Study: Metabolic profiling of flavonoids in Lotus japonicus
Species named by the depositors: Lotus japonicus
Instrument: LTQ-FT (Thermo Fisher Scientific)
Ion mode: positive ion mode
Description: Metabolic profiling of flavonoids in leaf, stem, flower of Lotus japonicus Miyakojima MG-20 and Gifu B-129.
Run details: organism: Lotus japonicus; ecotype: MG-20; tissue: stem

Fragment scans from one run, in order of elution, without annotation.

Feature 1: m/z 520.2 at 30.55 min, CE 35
163.1 / 35 | 237.0 / 561 | 238.1 / 22 | 281.1 / 32 | 449.0 / 23 | 467.0 / 34 | 484.9 / 999 | 486.0 / 86

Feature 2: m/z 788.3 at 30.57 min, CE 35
247.0 / 999 | 248.0 / 59 | 264.9 / 212 | 282.6 / 152 | 444.4 / 165 | 444.7 / 165 | 590.8 / 22 | 741.1 / 21

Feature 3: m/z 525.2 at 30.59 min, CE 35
439.1 / 50 | 481.2 / 999 | 482.2 / 222 | 507.0 / 36

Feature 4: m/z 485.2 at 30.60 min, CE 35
161.0 / 35 | 163.0 / 300 | 186.9 / 50 | 200.9 / 53 | 201.1 / 38 | 205.0 / 58 | 218.9 / 58 | 237.0 / 999 | 237.9 / 52 | 238.2 / 27 | 278.9 / 28 | 297.1 / 31 | 323.0 / 36 | 326.9 / 47 | 327.1 / 48 | 345.0 / 39 | 431.0 / 33 | 441.9 / 38 | 442.9 / 195 | 443.9 / 266 | 444.9 / 84 | 448.9 / 29 | 449.1 / 36 | 461.3 / 28 | 461.6 / 27 | 462.7 / 26 | 466.7 / 47 | 467.0 / 56

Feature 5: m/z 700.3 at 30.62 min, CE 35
279.1 / 97 | 291.1 / 55 | 311.0 / 566 | 312.1 / 62 | 323.0 / 563 | 324.0 / 80 | 340.9 / 442 | 341.8 / 54 | 433.0 / 189 | 434.7 / 79 | 434.9 / 85 | 450.9 / 78 | 474.8 / 88 | 490.8 / 84 | 493.0 / 228 | 495.0 / 140 | 502.8 / 999 | 503.8 / 130 | 518.9 / 138 | 536.7 / 77 | 537.0 / 84 | 537.6 / 66 | 612.9 / 53 | 615.9 / 64 | 653.8 / 51 | 654.8 / 114 | 680.8 / 65 | 681.1 / 61

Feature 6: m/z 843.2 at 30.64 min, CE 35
287.1 / 374 | 433.0 / 384 | 535.0 / 56 | 645.1 / 36 | 663.0 / 54 | 680.9 / 999 | 681.9 / 51 | 697.0 / 24 | 710.8 / 35 | 711.2 / 22 | 824.2 / 23 | 824.8 / 23 | 832.2 / 22 | 832.9 / 35

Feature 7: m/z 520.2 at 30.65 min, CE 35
162.8 / 29 | 163.0 / 38 | 236.9 / 575 | 237.9 / 27 | 238.1 / 41 | 281.0 / 49 | 282.0 / 28 | 388.8 / 22 | 421.6 / 26 | 423.6 / 21 | 430.6 / 26 | 431.0 / 21 | 448.9 / 21 | 466.8 / 30 | 467.1 / 27 | 478.8 / 27 | 484.9 / 999 | 485.8 / 138 | 486.1 / 127 | 501.0 / 21 | 502.3 / 24 | 502.9 / 32

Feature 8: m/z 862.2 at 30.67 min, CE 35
249.9 / 29 | 268.0 / 124 | 287.0 / 69 | 288.0 / 22 | 430.0 / 999 | 431.0 / 154 | 432.9 / 51 | 594.6 / 23 | 842.3 / 81 | 842.8 / 56 | 843.3 / 68 | 843.9 / 38 | 844.3 / 22 | 844.9 / 25

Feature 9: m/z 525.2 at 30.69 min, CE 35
370.1 / 175 | 371.1 / 30 | 439.2 / 55 | 463.1 / 22 | 481.1 / 999 | 482.1 / 217 | 507.1 / 45

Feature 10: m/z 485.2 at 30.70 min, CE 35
147.9 / 35 | 161.0 / 27 | 163.0 / 337 | 187.0 / 34 | 201.0 / 28 | 204.0 / 22 | 205.1 / 64 | 218.9 / 69 | 236.9 / 999 | 237.9 / 72 | 247.1 / 22 | 279.0 / 66 | 297.0 / 29 | 327.0 / 81 | 344.9 / 45 | 431.0 / 44 | 439.0 / 22 | 441.9 / 22 | 442.9 / 161 | 443.9 / 215 | 444.6 / 34 | 444.9 / 37 | 459.7 / 24 | 461.5 / 31 | 465.9 / 33 | 466.9 / 66 | 467.9 / 22 | 468.1 / 26

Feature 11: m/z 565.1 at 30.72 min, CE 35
358.9 / 53 | 376.9 / 46 | 387.0 / 31 | 400.8 / 28 | 428.7 / 24 | 428.9 / 27 | 460.7 / 30 | 476.1 / 39 | 476.5 / 25 | 477.8 / 30 | 478.9 / 356 | 479.8 / 73 | 480.1 / 52 | 502.8 / 50 | 519.0 / 29 | 520.9 / 999 | 521.9 / 214 | 534.7 / 21 | 546.9 / 69

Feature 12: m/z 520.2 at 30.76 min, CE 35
163.0 / 35 | 218.9 / 22 | 237.0 / 525 | 281.0 / 62 | 448.9 / 22 | 466.8 / 41 | 467.0 / 33 | 477.9 / 25 | 483.6 / 25 | 484.1 / 69 | 484.9 / 999 | 485.9 / 95 | 499.5 / 28 | 500.9 / 22 | 502.8 / 43

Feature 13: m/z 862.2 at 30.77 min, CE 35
250.1 / 22 | 268.1 / 126 | 286.8 / 68 | 287.0 / 99 | 427.1 / 45 | 430.0 / 999 | 431.0 / 120 | 432.9 / 53 | 434.1 / 21 | 472.9 / 73 | 473.1 / 66 | 474.0 / 31 | 594.8 / 22 | 814.9 / 21 | 816.0 / 32 | 841.9 / 25 | 842.2 / 58 | 842.5 / 84 | 842.8 / 72 | 843.3 / 68 | 843.8 / 49 | 844.3 / 30 | 844.9 / 23

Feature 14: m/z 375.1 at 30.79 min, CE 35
199.0 / 147 | 200.0 / 20 | 240.9 / 22 | 307.9 / 999

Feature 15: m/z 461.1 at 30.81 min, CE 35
396.9 / 213 | 414.8 / 999 | 415.8 / 42 | 418.8 / 40

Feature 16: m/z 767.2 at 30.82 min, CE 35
308.9 / 575 | 309.9 / 48 | 335.0 / 32 | 335.2 / 27 | 350.9 / 24 | 368.8 / 115 | 378.7 / 58 | 379.0 / 78 | 396.9 / 999 | 397.6 / 67 | 397.9 / 122 | 413.8 / 50 | 414.1 / 43 | 414.8 / 300 | 415.9 / 45 | 539.0 / 36 | 572.9 / 24 | 590.5 / 23 | 590.8 / 34 | 603.1 / 23 | 655.2 / 30 | 682.9 / 23 | 706.7 / 23 | 730.9 / 102 | 731.9 / 49 | 747.1 / 135 | 748.9 / 858 | 749.9 / 181

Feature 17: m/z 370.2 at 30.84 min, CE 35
158.9 / 46 | 176.9 / 218 | 335.0 / 806 | 336.0 / 74 | 352.7 / 999 | 353.5 / 48 | 353.9 / 38

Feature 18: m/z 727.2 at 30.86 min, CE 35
287.0 / 569 | 375.1 / 554 | 433.0 / 999 | 448.9 / 95 | 581.0 / 55 | 594.8 / 317 | 709.1 / 22

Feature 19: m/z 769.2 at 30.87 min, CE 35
308.9 / 383 | 310.0 / 99 | 310.9 / 273 | 312.0 / 58 | 335.1 / 54 | 368.6 / 58 | 368.9 / 59 | 370.6 / 59 | 370.8 / 62 | 378.7 / 40 | 378.9 / 33 | 380.9 / 51 | 397.0 / 999 | 397.9 / 205 | 398.9 / 702 | 399.9 / 120 | 414.9 / 282 | 415.9 / 101 | 416.8 / 171 | 417.8 / 48 | 590.7 / 39 | 730.9 / 73 | 732.0 / 53 | 732.9 / 61 | 748.9 / 898 | 749.9 / 290 | 751.0 / 503 | 751.9 / 161

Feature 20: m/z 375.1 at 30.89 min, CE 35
162.9 / 51 | 199.0 / 616 | 200.0 / 48 | 200.2 / 35 | 241.0 / 109 | 271.1 / 32 | 286.0 / 27 | 295.2 / 34 | 299.1 / 49 | 307.9 / 999 | 328.9 / 38 | 332.7 / 24 | 339.0 / 48 | 357.1 / 84 | 358.0 / 22

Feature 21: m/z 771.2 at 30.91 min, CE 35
310.9 / 377 | 312.0 / 166 | 313.0 / 335 | 335.1 / 53 | 370.6 / 59 | 370.8 / 79 | 372.7 / 55 | 372.9 / 54 | 380.8 / 69 | 397.0 / 100 | 398.9 / 912 | 399.9 / 377 | 400.9 / 848 | 401.9 / 106 | 416.3 / 55 | 416.8 / 325 | 417.6 / 80 | 418.0 / 102 | 418.8 / 220 | 733.0 / 73 | 734.0 / 68 | 734.8 / 92 | 735.0 / 132 | 750.9 / 999 | 751.9 / 582 | 752.9 / 727 | 753.5 / 103 | 753.9 / 150

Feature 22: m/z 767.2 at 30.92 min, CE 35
308.9 / 366 | 310.0 / 56 | 335.0 / 28 | 368.6 / 60 | 368.9 / 74 | 378.8 / 65 | 396.9 / 999 | 397.8 / 141 | 414.0 / 47 | 414.8 / 278 | 415.8 / 42 | 590.5 / 21 | 590.7 / 25 | 590.9 / 23 | 731.0 / 112 | 731.8 / 43 | 747.1 / 48 | 748.9 / 761 | 749.8 / 184

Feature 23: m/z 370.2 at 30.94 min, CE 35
159.1 / 30 | 176.9 / 234 | 335.0 / 999 | 336.0 / 22 | 352.7 / 999

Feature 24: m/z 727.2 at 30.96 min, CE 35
287.1 / 457 | 317.1 / 66 | 375.0 / 341 | 432.9 / 999 | 449.0 / 83 | 478.9 / 29 | 580.9 / 47 | 594.8 / 253

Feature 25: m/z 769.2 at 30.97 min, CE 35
309.0 / 437 | 310.0 / 53 | 311.0 / 361 | 311.9 / 65 | 335.1 / 51 | 368.7 / 87 | 369.9 / 45 | 370.7 / 59 | 378.8 / 63 | 396.9 / 999 | 397.9 / 232 | 398.9 / 724 | 399.9 / 159 | 414.1 / 30 | 414.8 / 267 | 415.9 / 88 | 416.9 / 239 | 590.5 / 37 | 590.8 / 35 | 730.7 / 46 | 731.1 / 45 | 732.0 / 47 | 733.0 / 79 | 733.8 / 29 | 748.9 / 929 | 749.9 / 278 | 750.9 / 530 | 751.9 / 143

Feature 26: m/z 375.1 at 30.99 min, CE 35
199.0 / 340 | 200.1 / 22 | 240.9 / 43 | 241.1 / 45 | 271.0 / 25 | 286.0 / 24 | 307.9 / 999 | 328.9 / 32 | 339.0 / 32 | 357.1 / 87

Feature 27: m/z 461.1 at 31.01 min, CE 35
396.9 / 241 | 398.0 / 31 | 414.7 / 999 | 415.8 / 49 | 418.8 / 33

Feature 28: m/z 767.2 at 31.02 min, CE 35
308.9 / 433 | 335.0 / 27 | 368.7 / 80 | 378.8 / 60 | 397.0 / 999 | 397.9 / 95 | 413.2 / 75 | 414.0 / 73 | 414.9 / 323 | 416.0 / 32 | 497.0 / 26 | 556.8 / 24 | 571.1 / 25 | 572.0 / 24 | 589.2 / 318 | 590.2 / 104 | 590.6 / 25 | 591.0 / 41 | 603.1 / 28 | 729.1 / 32 | 730.6 / 27 | 731.0 / 85 | 732.1 / 26 | 747.0 / 87 | 747.2 / 97 | 748.0 / 41 | 748.9 / 600 | 749.9 / 114

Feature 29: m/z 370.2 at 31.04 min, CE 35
159.0 / 28 | 177.0 / 266 | 335.0 / 993 | 352.7 / 999

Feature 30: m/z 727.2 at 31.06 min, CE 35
287.0 / 435 | 375.1 / 23 | 432.9 / 999 | 581.0 / 25 | 594.8 / 365

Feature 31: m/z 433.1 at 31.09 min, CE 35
287.0 / 999 | 288.0 / 144

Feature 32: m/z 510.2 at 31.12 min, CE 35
161.0 / 44 | 166.9 / 107 | 177.0 / 66 | 179.1 / 55 | 181.0 / 98 | 186.9 / 64 | 191.1 / 55 | 193.0 / 65 | 205.0 / 180 | 209.0 / 999 | 217.1 / 54 | 223.0 / 61 | 235.0 / 431 | 247.0 / 48 | 311.8 / 95 | 312.0 / 110 | 329.9 / 400 | 339.0 / 50 | 341.0 / 61 | 353.0 / 121 | 357.1 / 441 | 359.0 / 95 | 371.1 / 531 | 388.9 / 907 | 390.0 / 63 | 442.0 / 47 | 464.9 / 105 | 492.2 / 45

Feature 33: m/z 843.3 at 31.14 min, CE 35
287.0 / 999 | 433.0 / 981 | 594.7 / 28 | 646.9 / 28 | 663.1 / 28 | 680.6 / 47 | 680.9 / 59 | 681.1 / 44 | 702.7 / 25 | 703.3 / 41 | 710.6 / 38 | 711.4 / 47 | 711.7 / 48 | 712.6 / 26 | 795.7 / 31 | 796.9 / 30 | 798.0 / 33 | 805.1 / 33 | 818.5 / 28 | 822.8 / 26 | 823.1 / 32 | 823.8 / 35 | 824.8 / 35 | 825.1 / 39 | 825.3 / 49 | 832.8 / 96 | 833.4 / 38 | 833.7 / 32

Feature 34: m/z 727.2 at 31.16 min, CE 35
287.0 / 330 | 433.0 / 999 | 449.0 / 28 | 594.8 / 329

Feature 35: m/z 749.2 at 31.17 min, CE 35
317.0 / 322 | 318.0 / 22 | 603.0 / 999 | 604.0 / 333 | 605.0 / 39 | 605.2 / 41 | 731.1 / 20

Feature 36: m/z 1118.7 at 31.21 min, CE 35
591.2 / 416 | 596.8 / 322 | 597.1 / 342 | 683.2 / 318 | 687.3 / 301 | 725.0 / 388 | 814.8 / 320 | 842.8 / 866 | 844.8 / 516 | 905.5 / 638 | 939.1 / 612 | 973.1 / 575 | 1004.5 / 311 | 1009.8 / 332 | 1018.5 / 304 | 1024.9 / 313 | 1035.8 / 469 | 1038.2 / 347 | 1055.2 / 740 | 1073.0 / 318 | 1078.6 / 321 | 1080.7 / 584 | 1086.6 / 385 | 1098.7 / 598 | 1099.2 / 322 | 1099.7 / 520 | 1101.1 / 799 | 1101.3 / 999

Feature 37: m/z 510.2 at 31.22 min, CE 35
167.0 / 161 | 177.0 / 53 | 187.1 / 71 | 191.0 / 70 | 192.9 / 68 | 205.0 / 155 | 209.0 / 999 | 223.1 / 61 | 234.9 / 328 | 247.1 / 61 | 312.0 / 67 | 321.0 / 51 | 330.0 / 319 | 339.1 / 77 | 340.9 / 62 | 341.1 / 49 | 353.0 / 118 | 357.0 / 311 | 358.0 / 49 | 359.0 / 71 | 371.0 / 452 | 372.1 / 57 | 388.8 / 719 | 390.0 / 114 | 441.9 / 77 | 465.0 / 180 | 466.9 / 48 | 492.0 / 50

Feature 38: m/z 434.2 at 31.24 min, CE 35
165.1 / 47 | 188.9 / 57 | 193.0 / 210 | 194.0 / 37 | 217.0 / 36 | 235.0 / 411 | 236.1 / 64 | 247.0 / 71 | 259.0 / 181 | 259.9 / 29 | 273.0 / 33 | 277.0 / 999 | 278.1 / 144 | 287.0 / 893 | 288.0 / 169 | 289.0 / 28 | 363.0 / 229 | 364.0 / 58 | 381.0 / 452 | 382.0 / 79 | 392.9 / 29 | 398.8 / 141 | 400.1 / 23 | 412.7 / 24 | 413.1 / 43 | 415.1 / 30 | 416.2 / 32 | 416.8 / 24

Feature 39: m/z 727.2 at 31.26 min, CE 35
287.0 / 466 | 300.1 / 35 | 311.0 / 69 | 317.1 / 69 | 318.1 / 28 | 391.0 / 25 | 432.9 / 999 | 434.0 / 28 | 434.9 / 28 | 449.0 / 29 | 479.0 / 48 | 541.6 / 29 | 547.0 / 25 | 553.2 / 40 | 564.9 / 46 | 570.4 / 31 | 588.0 / 29 | 594.8 / 378 | 595.0 / 377 | 620.2 / 29 | 680.8 / 33 | 684.7 / 32 | 707.6 / 29 | 708.1 / 56 | 708.9 / 52 | 709.4 / 29 | 710.1 / 30 | 712.7 / 29

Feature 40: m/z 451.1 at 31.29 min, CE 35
184.9 / 35 | 226.9 / 34 | 271.0 / 39 | 365.1 / 49 | 388.9 / 25 | 407.1 / 999 | 408.1 / 216 | 433.0 / 53

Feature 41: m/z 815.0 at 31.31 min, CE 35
241.8 / 53 | 242.1 / 78 | 244.0 / 79 | 341.9 / 42 | 343.8 / 145 | 345.9 / 176 | 437.9 / 824 | 438.9 / 133 | 439.9 / 999 | 440.9 / 57 | 441.9 / 222 | 455.4 / 45 | 457.4 / 42 | 531.8 / 138 | 532.0 / 129 | 533.8 / 151 | 534.0 / 104 | 536.0 / 54 | 617.0 / 49 | 619.0 / 48 | 633.0 / 44 | 658.0 / 41 | 738.9 / 49 | 768.7 / 60 | 783.2 / 135 | 795.0 / 45 | 796.3 / 50 | 797.1 / 54

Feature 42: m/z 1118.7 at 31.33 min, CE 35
544.8 / 175 | 709.0 / 165 | 749.1 / 234 | 810.8 / 201 | 811.0 / 334 | 811.5 / 307 | 822.3 / 180 | 842.2 / 221 | 882.8 / 318 | 883.0 / 204 | 894.9 / 173 | 911.0 / 200 | 919.6 / 173 | 961.4 / 175 | 973.0 / 250 | 983.2 / 226 | 985.9 / 172 | 1048.5 / 183 | 1070.9 / 202 | 1082.3 / 250 | 1091.4 / 376 | 1091.8 / 192 | 1098.9 / 246 | 1099.1 / 178 | 1100.2 / 373 | 1101.0 / 504 | 1101.2 / 999 | 1101.5 / 882

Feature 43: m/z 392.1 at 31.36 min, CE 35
143.9 / 999 | 144.8 / 62 | 148.9 / 86 | 149.8 / 21 | 297.0 / 25 | 304.4 / 21 | 306.0 / 166 | 306.9 / 23 | 349.7 / 35 | 351.0 / 30 | 370.7 / 22 | 373.8 / 33 | 374.0 / 35 | 374.2 / 35 | 374.8 / 21 | 375.1 / 43

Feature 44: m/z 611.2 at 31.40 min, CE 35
174.0 / 24 | 195.0 / 153 | 224.1 / 29 | 236.0 / 67 | 303.0 / 131 | 355.0 / 26 | 365.2 / 112 | 366.2 / 54 | 368.1 / 85 | 397.2 / 999 | 398.1 / 268 | 399.1 / 49 | 413.3 / 26 | 434.0 / 37 | 436.1 / 131 | 437.1 / 41 | 447.0 / 26 | 448.1 / 986 | 449.0 / 494 | 450.0 / 99 | 465.0 / 31 | 577.2 / 218 | 578.2 / 78 | 579.1 / 20 | 592.0 / 34 | 592.2 / 29 | 593.1 / 23

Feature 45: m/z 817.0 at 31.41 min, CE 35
241.7 / 47 | 242.0 / 53 | 243.9 / 48 | 343.7 / 91 | 343.9 / 78 | 345.8 / 130 | 347.9 / 67 | 437.9 / 443 | 438.9 / 80 | 439.9 / 999 | 440.9 / 211 | 441.9 / 313 | 443.7 / 55 | 457.4 / 48 | 457.7 / 51 | 459.6 / 50 | 533.9 / 120 | 535.9 / 47 | 616.9 / 61 | 619.0 / 102 | 640.1 / 88 | 641.2 / 52 | 658.0 / 49 | 736.0 / 51 | 783.1 / 149 | 783.4 / 62 | 784.2 / 61 | 801.7 / 46

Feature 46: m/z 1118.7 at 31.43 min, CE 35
361.0 / 135 | 688.2 / 145 | 765.4 / 172 | 779.1 / 136 | 798.0 / 203 | 810.6 / 155 | 810.9 / 138 | 811.3 / 300 | 840.1 / 255 | 857.2 / 148 | 866.1 / 145 | 869.8 / 156 | 884.8 / 133 | 891.1 / 227 | 903.1 / 156 | 970.2 / 141 | 1016.5 / 243 | 1049.7 / 154 | 1054.3 / 171 | 1070.4 / 127 | 1085.7 / 137 | 1092.1 / 485 | 1098.8 / 315 | 1099.2 / 130 | 1099.4 / 299 | 1100.9 / 329 | 1101.2 / 999 | 1101.5 / 266

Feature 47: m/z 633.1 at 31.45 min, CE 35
487.1 / 999 | 488.0 / 215 | 489.0 / 25 | 601.0 / 60 | 601.2 / 60 | 602.1 / 30

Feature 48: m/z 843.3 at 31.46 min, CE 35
287.0 / 963 | 433.0 / 999 | 583.2 / 54 | 583.5 / 62 | 594.7 / 65 | 623.1 / 56 | 680.3 / 53 | 680.9 / 51 | 681.3 / 53 | 696.8 / 63 | 697.1 / 48 | 702.7 / 54 | 710.8 / 131 | 711.3 / 100 | 711.6 / 90 | 712.3 / 53 | 712.6 / 88 | 713.7 / 76 | 769.5 / 50 | 776.8 / 74 | 795.9 / 50 | 796.8 / 51 | 818.9 / 59 | 819.8 / 57 | 824.3 / 57 | 832.3 / 70 | 832.7 / 120 | 833.2 / 55

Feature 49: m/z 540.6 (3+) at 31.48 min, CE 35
256.9 / 33 | 404.3 / 31 | 481.7 / 62 | 490.8 / 53 | 491.0 / 173 | 491.5 / 91 | 494.9 / 35 | 495.3 / 41 | 497.7 / 49 | 497.8 / 54 | 498.1 / 42 | 498.3 / 44 | 498.6 / 46 | 509.8 / 89 | 522.8 / 57 | 523.2 / 32 | 525.4 / 112 | 525.7 / 109 | 582.5 / 34 | 626.1 / 44 | 665.9 / 48 | 679.6 / 38 | 680.3 / 75 | 680.5 / 45 | 736.4 / 999 | 736.8 / 861 | 737.2 / 307 | 737.9 / 34

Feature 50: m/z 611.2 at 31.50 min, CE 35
194.9 / 46 | 236.0 / 31 | 303.0 / 304 | 304.0 / 32 | 365.2 / 35 | 368.0 / 34 | 368.2 / 37 | 397.2 / 375 | 398.1 / 116 | 436.1 / 46 | 437.1 / 23 | 448.2 / 349 | 448.9 / 999 | 449.9 / 116 | 464.9 / 30 | 465.1 / 34 | 577.2 / 57 | 578.2 / 26

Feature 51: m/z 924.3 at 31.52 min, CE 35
287.0 / 893 | 432.9 / 999 | 473.0 / 116 | 491.5 / 104 | 491.9 / 88 | 704.7 / 72 | 743.1 / 342 | 743.3 / 284 | 744.1 / 146 | 759.1 / 82 | 761.0 / 171 | 761.3 / 128 | 763.0 / 95 | 790.8 / 77 | 791.2 / 99 | 808.9 / 74 | 836.6 / 76 | 877.5 / 67 | 878.9 / 140 | 879.2 / 169 | 880.1 / 81 | 881.2 / 94 | 904.7 / 80 | 905.0 / 96 | 905.8 / 63 | 906.1 / 111 | 907.2 / 87 | 909.4 / 90
